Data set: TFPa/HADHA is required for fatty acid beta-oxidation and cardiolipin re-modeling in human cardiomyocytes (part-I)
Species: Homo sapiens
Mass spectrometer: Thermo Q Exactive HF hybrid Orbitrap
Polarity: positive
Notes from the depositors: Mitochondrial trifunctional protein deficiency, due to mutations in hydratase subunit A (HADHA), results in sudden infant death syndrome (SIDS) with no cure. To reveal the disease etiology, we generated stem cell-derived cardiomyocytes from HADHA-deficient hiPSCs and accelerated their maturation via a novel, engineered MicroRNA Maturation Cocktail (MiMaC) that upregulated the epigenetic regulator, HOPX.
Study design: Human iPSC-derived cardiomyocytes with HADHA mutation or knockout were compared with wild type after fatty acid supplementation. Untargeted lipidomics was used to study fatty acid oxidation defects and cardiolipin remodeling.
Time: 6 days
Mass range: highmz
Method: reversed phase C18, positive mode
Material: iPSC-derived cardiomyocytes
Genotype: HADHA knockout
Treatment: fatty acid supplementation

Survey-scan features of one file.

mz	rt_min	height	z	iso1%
1236.0389	6.76	6.2e4	1	83
1215.0469	6.78	1.3e5	1	21
1214.0440	6.79	4.0e5	-	-
1312.0692	6.80	2.7e5	1	88
1387.8840	6.80	1.4e5	1	80
1365.8921	6.80	1.2e5	1	65
1478.7873	6.80	5.1e4	1	110
1477.7850	6.82	5.4e4	-	-
1477.2034	6.82	3.7e4	-	-
1238.0484	6.82	4.2e5	1	87
1419.8261	6.82	1.7e5	1	78
1321.8765	6.82	5.4e4	-	-
1261.1051	6.82	3.5e5	1	62
1288.0617	6.82	2.3e5	1	96
1211.0865	6.82	2.1e5	1	64
1287.1207	6.83	8.3e4	-	-
1642.3454	6.83	4.2e4	-	-
1210.1415	6.85	3.0e5	1	75
1564.2083	6.85	2.8e5	1	110
1586.1907	6.85	2.2e5	1	104
1263.1163	6.85	2.2e5	-	-
1608.1714	6.85	1.9e5	1	105
1630.1521	6.85	1.5e5	1	105
1236.1577	6.85	1.4e5	-	-
1426.2407	6.85	1.3e5	1	73
1400.2269	6.85	1.3e5	1	96
1616.3330	6.85	1.2e5	1	108
1453.1913	6.85	5.5e4	1	110
1643.3455	6.85	5.3e4	1	68
1447.1082	6.85	5.0e4	1	74
1377.8384	6.85	4.5e4	1	78
1600.1663	6.85	4.4e4	1	99
1578.1868	6.85	4.2e4	1	117
1322.8794	6.85	4.1e4	-	-
1622.1491	6.85	4.0e4	1	82
1383.8500	6.85	3.6e4	-	-
1428.1803	6.85	6.3e4	1	49
1215.7775	6.85	5.6e4	-	-
1556.2050	6.85	5.4e4	1	93
1590.3029	6.85	5.4e4	1	123
1688.1091	6.85	5.3e4	1	89
1427.1747	6.85	4.4e4	-	-
1262.1770	6.88	5.6e4	1	71
1289.1343	6.91	1.3e5	1	93
1209.7352	6.91	5.3e4	1	69
1314.2085	6.93	1.6e5	1	89
1231.7168	6.94	4.1e4	-	-
1288.1922	6.94	7.7e4	-	-
1213.7680	6.96	1.4e5	1	72
1236.7545	6.96	6.6e4	-	-
1235.7508	6.98	9.8e4	-	-
1257.7320	6.98	8.3e4	-	-
1258.7360	6.99	5.7e4	-	-
1216.7459	7.04	4.3e4	1	50
1239.7835	7.07	4.5e4	-	-
1221.3509	7.07	1.7e5	1	102
1263.1406	7.08	5.0e4	-	-
1220.3503	7.09	1.4e5	-	-
1262.1362	7.09	5.3e4	-	-
1225.3501	7.09	4.6e4	-	-
1345.9851	7.21	3.7e4	-	-
1302.9955	7.21	5.7e4	-	-
1317.5075	7.21	4.6e4	1	45
1362.4553	7.21	4.3e4	-	-
1652.3855	7.22	2.6e5	1	106
1245.0358	7.22	9.8e4	2	173
1303.4976	7.22	8.7e4	2	109
1274.0154	7.22	8.3e4	2	166
1316.5047	7.22	4.4e4	2	122
1331.9738	7.22	3.8e4	2	133
1287.5230	7.22	3.6e4	2	137
1630.4058	7.22	6.2e4	1	102
1484.2437	7.24	6.5e4	1	89
1211.7515	7.34	5.9e4	1	71
1233.7330	7.34	4.6e4	-	-
1216.0704	7.38	1.1e5	1	86
1242.0859	7.40	9.1e4	1	86
1268.0983	7.43	7.7e4	1	93
1293.1658	7.46	3.1e5	1	94
1267.1499	7.47	5.4e4	1	91
1251.1512	7.47	4.4e4	1	91
1483.3076	7.48	7.2e4	1	57
1298.2603	7.48	5.3e4	-	-
1215.7830	7.48	6.7e4	1	66
1237.7657	7.48	4.5e4	-	-
1296.2485	7.48	1.4e5	1	79
1482.3051	7.50	7.0e4	-	-
1270.2372	7.50	6.2e4	1	84
1266.2051	7.52	3.3e5	1	91
1295.3681	7.52	1.9e5	1	104
1294.3626	7.52	1.4e5	-	-
1276.2293	7.52	4.9e4	1	95
1368.3885	7.94	7.8e4	1	131
1372.3867	7.95	6.5e4	-	-
1236.3653	8.03	4.3e4	-	-
1442.4076	8.33	5.1e4	1	142
1516.4263	8.68	4.1e4	1	149
1521.8550	8.76	7.1e4	1	93
1393.9187	8.76	3.9e4	-	-
1441.9144	8.76	2.2e5	-	-
